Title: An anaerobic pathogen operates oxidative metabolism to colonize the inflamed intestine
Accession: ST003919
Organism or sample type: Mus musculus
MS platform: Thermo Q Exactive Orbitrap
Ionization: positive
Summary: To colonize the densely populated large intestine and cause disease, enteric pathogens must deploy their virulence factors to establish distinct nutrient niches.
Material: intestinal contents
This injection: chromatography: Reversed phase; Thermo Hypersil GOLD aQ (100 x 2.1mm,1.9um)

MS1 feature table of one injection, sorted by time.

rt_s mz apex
834 83.061 1.8e6
834 520.363 1.6e6
834 503.337 1.3e6
834 118.086 2.8e6
834 262.238 1.7e6
835 353.230 1.8e6
836 90.841 1.7e6
836 90.952 9.0e5
836 343.263 8.2e5
836 480.278 4.2e6
836 409.295 1.8e6
836 337.252 9.1e5
837 118.086 2.4e6
837 83.061 2.3e6
837 834.609 2.1e6
837 472.303 2.0e6
837 285.664 1.2e6
837 87.081 8.7e5
838 83.061 2.2e6
838 118.086 2.7e6
839 118.086 2.6e6
839 80.050 8.0e5
844 490.291 1.5e6
844 379.295 1.4e6
844 74.096 1.1e6
845 355.263 1.1e6
845 391.284 1.5e6
845 817.582 1.4e6
845 431.277 1.3e6
845 839.564 7.7e5
845 118.086 2.6e6
847 517.331 1.8e6
848 326.232 2.0e6
851 84.081 8.6e6
851 74.096 1.0e6
852 84.081 8.7e6
852 394.226 1.6e6
852 118.086 2.6e6
853 353.247 8.0e5
853 424.306 6.0e6
854 371.258 1.3e6
854 452.337 8.4e5
855 118.086 2.8e6
855 429.261 1.2e6
855 74.096 1.1e6
856 407.279 5.5e6
856 837.548 1.3e6
856 472.303 9.4e5
856 817.582 8.3e6
856 355.263 2.4e6
857 305.175 1.5e6
857 379.295 8.0e6
857 389.268 1.8e6
857 500.304 1.0e6
857 118.086 3.1e6
857 83.061 2.2e6
857 74.096 1.5e6
858 87.081 7.7e5
858 74.096 1.2e6
859 383.327 2.2e6
860 361.285 1.5e6
860 118.086 2.5e6
862 84.081 8.6e6
862 515.315 1.7e6
864 118.086 2.5e6
864 553.294 1.1e6
866 504.368 1.8e6
866 532.400 1.0e6
866 84.081 8.9e6
866 487.342 1.1e6
867 80.050 8.0e5
867 90.526 7.8e5
867 118.086 2.6e6
868 500.304 6.4e6
868 517.331 3.7e6
868 680.400 8.2e5
868 522.286 7.9e5
869 426.321 3.3e6
869 373.274 9.7e5
869 461.301 9.1e5
869 490.353 2.8e6
869 473.326 1.7e6
869 518.384 1.7e6
870 118.086 2.5e6
870 83.061 1.9e6
871 118.086 2.6e6
871 80.050 7.9e5
872 90.526 7.7e5
872 158.154 4.4e6
873 83.061 1.9e6
875 83.061 1.8e6
875 87.081 7.8e5
875 273.254 4.0e6
875 423.274 3.6e6
875 389.269 1.0e6
876 373.274 8.3e5
876 229.199 2.1e6
877 250.178 2.0e6
877 74.096 1.1e6
877 301.075 9.2e5
